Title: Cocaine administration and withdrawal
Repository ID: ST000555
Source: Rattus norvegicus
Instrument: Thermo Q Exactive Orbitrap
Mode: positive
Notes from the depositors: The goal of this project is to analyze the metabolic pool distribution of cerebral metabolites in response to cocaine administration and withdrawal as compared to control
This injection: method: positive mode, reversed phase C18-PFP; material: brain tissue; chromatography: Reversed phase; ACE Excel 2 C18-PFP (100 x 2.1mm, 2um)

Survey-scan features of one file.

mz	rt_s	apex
118.2	42	1.5e5
194.9	42	1.3e5
374.8	42	1.2e5
205.2	42	2.7e5
285.1	42	2.1e5
465.7	42	1.7e5
472.7	42	1.5e5
188.0	42	1.4e5
309.2	42	1.3e5
286.0	43	1.2e6
278.9	43	9.1e5
294.9	43	1.7e5
260.1	43	1.3e5
146.2	43	5.0e5
153.0	43	3.2e5
197.0	43	1.6e5
304.2	43	1.3e5
223.1	43	1.3e5
440.8	43	9.5e5
99.1	43	3.8e5
131.0	43	3.1e5
127.2	43	2.4e5
538.7	43	1.4e5
173.1	43	1.3e5
310.2	43	1.2e5
104.1	44	1.6e6
191.0	44	9.3e5
782.8	44	5.6e5
684.8	44	4.7e5
360.1	44	1.9e5
684.3	44	1.3e5
93.1	44	1.1e7
124.9	44	1.3e6
111.0	44	1.2e6
185.0	44	8.5e5
203.2	44	7.4e5
110.3	44	6.6e5
324.9	44	2.1e5
782.2	44	1.5e5
342.8	44	1.4e5
328.1	44	1.2e5
116.1	45	1.8e7
222.0	45	1.2e6
231.0	45	3.6e5
207.8	45	2.7e5
336.9	45	2.5e5
457.8	45	2.0e5
124.3	45	2.0e5
301.9	46	1.6e5
352.9	48	1.9e5
272.0	48	5.4e5
508.9	48	3.4e5
198.1	48	1.6e5
775.6	48	1.2e5
758.8	49	3.8e5
602.8	49	2.2e5
175.2	50	1.5e6
522.0	50	7.1e5
504.7	50	6.5e5
486.8	50	4.3e5
503.9	50	1.7e5
486.1	50	1.3e5
168.2	50	1.5e5
255.0	51	1.6e6
295.1	52	3.1e5
150.1	53	1.5e6
666.8	54	1.0e6
129.2	54	1.1e5
683.9	54	5.5e5
666.1	54	2.4e5
278.1	55	6.3e5
160.2	55	3.4e5
186.1	56	1.1e5
136.1	56	1.5e5
416.8	56	1.5e5
433.9	56	1.4e5
666.8	57	6.9e5
683.9	57	3.8e5
174.2	57	2.7e5
666.1	57	1.7e5
784.0	58	4.9e5
118.1	59	1.9e7
234.9	59	5.3e5
209.9	59	1.9e5
244.0	59	4.7e5
146.1	59	1.2e6
311.9	60	1.4e5
212.1	60	1.7e5
828.1	62	1.8e5
845.3	62	1.1e5
130.1	62	5.3e5
217.2	62	1.3e5
113.1	62	2.9e5
189.1	63	3.9e5
828.8	64	1.2e6
846.0	64	5.8e5
204.2	65	1.7e5
256.1	65	1.4e5
170.1	65	8.0e6
338.8	65	1.7e5
998.0	66	3.8e5
130.2	66	2.9e5
996.7	66	1.3e5
169.1	67	1.5e6
336.9	67	5.7e5
185.1	67	1.6e5
124.1	67	1.6e6
504.5	67	3.7e5
672.4	67	3.2e5
840.2	67	1.2e5
153.1	68	2.7e7
488.6	68	2.1e5
150.1	69	2.3e6
198.1	69	2.2e6
533.4	69	1.9e5
990.8	69	4.7e5
280.1	69	2.3e6
123.1	69	3.0e5
149.0	69	1.9e5
137.1	70	2.1e6
114.2	70	8.9e5
230.2	70	1.8e5
166.1	70	2.2e5
666.4	73	1.2e5
657.7	74	2.5e5
667.1	74	1.4e5
739.5	74	5.5e5
658.1	74	3.3e5
747.4	74	2.0e5
738.4	74	1.4e5
258.1	74	1.3e5
756.2	74	1.2e5
316.2	75	3.5e5
820.7	75	6.0e5
738.9	75	3.5e5
819.7	75	3.5e5
748.0	75	2.8e5
346.2	75	1.6e5
837.3	75	1.4e5
820.1	76	4.6e5
828.6	76	3.9e5
901.2	76	5.7e5
202.2	76	3.0e5
910.3	76	2.1e5
909.5	76	2.0e5
900.9	77	2.9e5
981.9	77	2.7e5
990.6	77	1.5e5
153.1	77	8.5e5
124.1	77	6.1e5
259.1	77	4.7e5
312.1	77	1.2e5
139.0	77	3.6e5
107.1	77	3.6e5
221.1	77	1.6e5
391.1	77	1.6e5
330.7	78	2.3e5
332.0	78	1.8e5
161.4	78	1.3e5
225.1	78	6.7e6
130.1	78	1.0e6
353.7	78	5.0e5
241.2	78	4.5e5
162.0	78	3.9e5
147.0	78	3.1e5
223.1	78	2.8e5
387.1	78	1.8e5
233.2	80	5.5e5
374.1	80	3.1e5
429.8	80	1.0e6
673.5	80	6.1e5
488.7	80	6.0e5
222.1	80	3.4e5
917.1	80	1.3e5
268.1	80	1.1e5
186.1	81	6.2e6
425.7	81	2.1e5
375.0	81	1.6e5
429.0	81	1.6e5
245.1	81	1.7e6
182.1	81	1.5e6
190.1	81	1.2e5
326.1	81	1.1e5
118.1	82	7.8e5
196.1	82	6.6e5
387.0	82	1.5e5
361.1	82	1.3e5
174.2	83	1.7e5
383.1	83	1.1e5
238.1	83	1.1e6
119.1	83	8.2e5
136.1	83	3.9e5
245.2	83	2.2e5
181.2	84	1.9e5
386.0	84	3.4e5
357.1	84	1.1e5
164.1	85	2.2e5
145.2	86	1.5e5
135.1	86	1.7e5
152.1	86	1.6e5
